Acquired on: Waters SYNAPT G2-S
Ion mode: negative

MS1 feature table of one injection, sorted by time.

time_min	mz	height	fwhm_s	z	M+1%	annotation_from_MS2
5.86	451.181	6.6e3	40	-	-
5.86	385.150	3.9e3	20	1	24
5.86	415.159	2.9e3	15	-	-
5.94	243.123	6.8e3	17	-	-
5.94	287.149	2.2e3	32	-	-
6.00	541.265	3.3e5	17	1	25
6.00	495.223	1.4e5	20	-	-
6.00	345.155	3.4e4	22	1	19
6.00	609.252	3.3e4	12	-	-
6.00	387.166	9.5e3	32	1	24
6.00	497.232	7.1e3	25	-	-
6.00	413.144	4.6e3	41	1	22
6.00	477.233	4.0e3	17	-	-
6.00	537.233	3.6e3	25	-	-
6.00	409.147	2.4e3	29	1	17
6.00	245.139	2.2e3	29	-	-
6.00	339.107	1.7e3	22	-	-
6.08	317.124	2.5e4	17	-	-
6.08	445.207	1.7e4	22	1	24
6.08	448.161	8.0e3	22	1	34
6.08	361.150	7.0e3	17	-	-
6.08	381.137	4.5e3	17	-	-
6.08	429.138	2.5e3	29	-	-
6.08	289.106	2.1e3	29	-	-
6.14	452.192	2.1e5	17	-	-
6.14	411.202	1.0e5	17	1	20
6.14	431.228	6.8e4	17	1	23
6.14	383.153	4.8e4	12	1	19
6.14	474.173	3.4e4	22	-	-
6.14	201.113	2.9e4	20	-	-	C10H17O4-
6.14	503.191	1.9e4	20	-	-
6.14	387.202	1.4e4	17	-	-
6.14	439.160	1.3e4	13	-	-
6.14	479.189	1.0e4	17	-	-
6.14	223.095	8.1e3	20	-	-
6.14	499.215	6.6e3	20	-	-
6.14	409.185	3.4e3	29	-	-
6.14	407.192	3.3e3	20	-	-
6.14	475.217	2.7e3	32	1	29
6.14	445.172	2.4e3	25	-	-
6.14	403.160	2.3e3	44	-	-
6.14	585.293	2.2e3	29	-	-
6.14	479.152	2.0e3	29	-	-
6.14	425.143	1.6e3	20	-	-
6.22	539.249	1.2e6	12	1	26
6.22	607.237	4.3e4	25	-	-
6.22	354.102	3.7e4	16	-	-
6.22	431.191	2.3e4	16	1	22
6.22	246.075	1.5e4	20	2	28
6.22	577.226	1.3e4	29	-	-
6.22	509.238	4.3e3	20	-	-
6.22	269.140	2.8e3	16	-	-
6.22	247.074	2.6e3	24	-	-
6.22	447.222	2.2e3	32	-	-
6.22	453.175	2.1e3	42	1	28
6.22	185.119	2.0e3	24	-	-
6.22	473.203	1.6e3	20	-	-
6.28	425.182	3.7e4	17	1	23
6.28	429.212	1.8e4	17	1	26
6.28	447.163	7.1e3	20	-	-
6.28	267.124	5.9e3	17	-	-
6.28	410.126	3.2e3	20	-	-
6.28	503.250	3.2e3	17	-	-
6.28	548.306	2.7e3	12	-	-
6.28	235.095	2.2e3	24	-	-
6.28	520.219	1.7e3	20	-	-
6.34	541.264	5.1e5	16	-	-
6.34	327.145	3.6e4	16	1	17
6.34	483.259	9.5e3	34	1	33
6.34	273.170	7.6e3	16	-	-
6.34	409.111	6.4e3	33	-	-
6.34	213.114	6.0e3	16	-	-
6.34	445.191	5.3e3	24	-	-
6.34	429.193	2.5e3	25	-	-
6.34	403.196	2.4e3	44	-	-
6.34	295.166	2.0e3	32	-	-
6.34	405.176	1.8e3	25	-	-
6.42	352.086	9.9e5	13	-	-
6.42	462.177	2.0e5	20	1	21
6.42	481.244	9.9e4	13	1	24	C25H37O9-
6.42	511.254	3.6e4	20	-	-
6.42	341.124	1.6e4	20	-	-
6.42	549.231	7.7e3	17	1	30
6.42	271.121	6.9e3	20	-	-
6.42	469.170	5.4e3	17	-	-
6.42	531.167	5.3e3	29	1	23
6.42	165.092	4.4e3	32	-	-
6.42	415.233	4.3e3	29	-	-
6.42	507.208	3.9e3	20	-	-
6.42	541.156	2.2e3	29	-	-
6.42	359.170	1.9e3	24	-	-
6.42	259.155	1.7e3	22	-	-
6.48	343.140	1.8e5	12	-	-
6.48	366.102	6.1e4	12	1	18	C17H20NO6S-
6.48	411.127	4.0e4	22	-	-	C17H24NaO10-
6.48	525.270	3.8e4	20	1	28
6.48	175.025	3.4e4	22	1	7
6.48	167.108	2.7e4	17	1	10
6.48	113.024	2.1e4	25	1	6
6.48	477.233	5.3e3	13	-	-
6.48	183.103	4.6e3	29	-	-
6.48	443.064	3.1e3	17	-	-
6.48	377.217	2.0e3	29	-	-
6.56	433.208	4.6e4	12	1	19
6.56	385.169	2.3e4	17	1	23
6.56	629.353	2.0e4	25	-	-
6.56	429.176	1.4e4	13	-	-
6.56	479.228	1.2e4	22	1	24
6.56	455.190	7.0e3	29	1	30
6.56	417.176	4.6e3	17	-	-
6.56	474.177	3.7e3	17	-	-
6.56	427.161	3.5e3	25	-	-
6.56	225.113	3.0e3	20	-	-
6.56	451.158	3.0e3	17	-	-
6.56	485.239	2.1e3	17	-	-
6.56	162.023	2.1e3	32	-	-
6.56	425.147	2.0e3	29	-	-
6.56	331.139	2.0e3	24	-	-
6.62	509.275	7.0e4	20	-	-
6.62	411.202	6.8e4	17	1	21
6.62	429.212	2.6e4	17	1	21
6.62	523.254	1.9e4	17	1	30
6.62	389.181	1.6e4	20	1	22
6.62	443.193	1.2e4	17	1	34
6.62	464.301	1.0e4	34	-	-
6.62	505.265	7.9e3	29	1	24
6.62	643.369	7.6e3	20	-	-
6.62	413.180	7.2e3	20	1	22
6.62	369.174	6.8e3	20	-	-
6.62	479.190	6.8e3	17	-	-
6.62	391.196	6.1e3	17	-	-
6.62	640.335	5.6e3	17	-	-
6.62	314.143	3.3e3	17	-	-
6.62	497.201	3.3e3	17	-	-
6.62	507.221	2.8e3	17	-	-
6.62	415.161	2.4e3	29	-	-
6.62	591.242	1.6e3	25	-	-
6.70	305.160	4.5e4	32	-	-
6.70	329.160	2.1e4	25	1	18
6.70	319.139	1.4e4	29	-	-
6.70	565.300	1.1e4	16	1	36
6.70	300.126	8.9e3	12	-	-
6.70	529.265	6.7e3	20	-	-
6.70	567.279	5.4e3	16	1	47
6.70	365.122	3.9e3	17	-	-
6.70	467.191	2.7e3	17	-	-
6.70	270.113	2.6e3	24	-	-
6.70	461.184	1.6e3	24	-	-
6.76	526.247	4.9e4	16	1	32
6.76	427.196	1.3e4	20	1	23
6.76	461.220	1.3e4	17	-	-
6.76	193.035	6.4e3	51	-	-
6.76	441.175	5.7e3	25	-	-
6.76	227.129	5.3e3	17	-	-
6.76	527.283	5.2e3	17	-	-
6.76	249.111	3.6e3	17	-	-
6.76	397.147	2.8e3	16	-	-
6.76	415.231	2.3e3	29	-	-
6.76	437.179	2.1e3	46	-	-
6.76	495.184	1.9e3	20	-	-
6.76	315.181	1.9e3	17	-	-
6.76	317.160	1.8e3	29	-	-
6.76	584.314	1.8e3	25	-	-
6.76	405.212	1.8e3	24	-	-
6.76	281.621	1.6e3	49	-	-
6.82	435.222	4.0e4	16	1	22
6.82	481.206	2.9e4	16	1	20
6.82	467.264	1.1e4	12	-	-
6.82	457.205	8.7e3	16	1	27
6.82	280.621	7.1e3	46	2	36
6.82	459.222	4.9e3	24	1	18
6.82	375.147	4.5e3	17	-	-
6.82	271.154	3.5e3	29	-	-
6.82	232.059	1.9e3	25	-	-
6.82	515.285	1.7e3	46	-	-
6.82	391.233	1.6e3	17	-	-
6.90	331.175	4.2e5	17	-	-
6.90	567.316	3.6e4	13	-	-
6.90	446.290	1.3e4	17	-	-
6.90	415.197	1.2e4	29	1	19
6.90	495.223	9.8e3	17	-	-
6.90	367.139	8.9e3	34	-	-
6.90	431.227	3.3e3	25	-	-
6.90	251.128	3.1e3	17	-	-
6.90	511.216	1.6e3	13	-	-
6.90	493.242	1.6e3	20	-	-
6.96	461.238	3.5e4	17	1	21
6.96	429.176	1.7e4	17	-	-
6.96	627.373	1.4e4	17	-	-
6.96	391.197	8.5e3	22	-	-
6.96	483.221	6.8e3	20	-	-
6.96	497.274	5.0e3	17	1	31
6.96	624.339	4.5e3	29	-	-
6.96	287.611	3.9e3	22	2	44
6.96	401.216	2.1e3	29	-	-
6.96	491.228	1.9e3	32	-	-
6.96	253.144	1.7e3	90	-	-
7.04	465.137	2.5e4	22	-	-
7.04	367.158	1.4e4	25	-	-
7.04	511.290	9.6e3	12	-	-
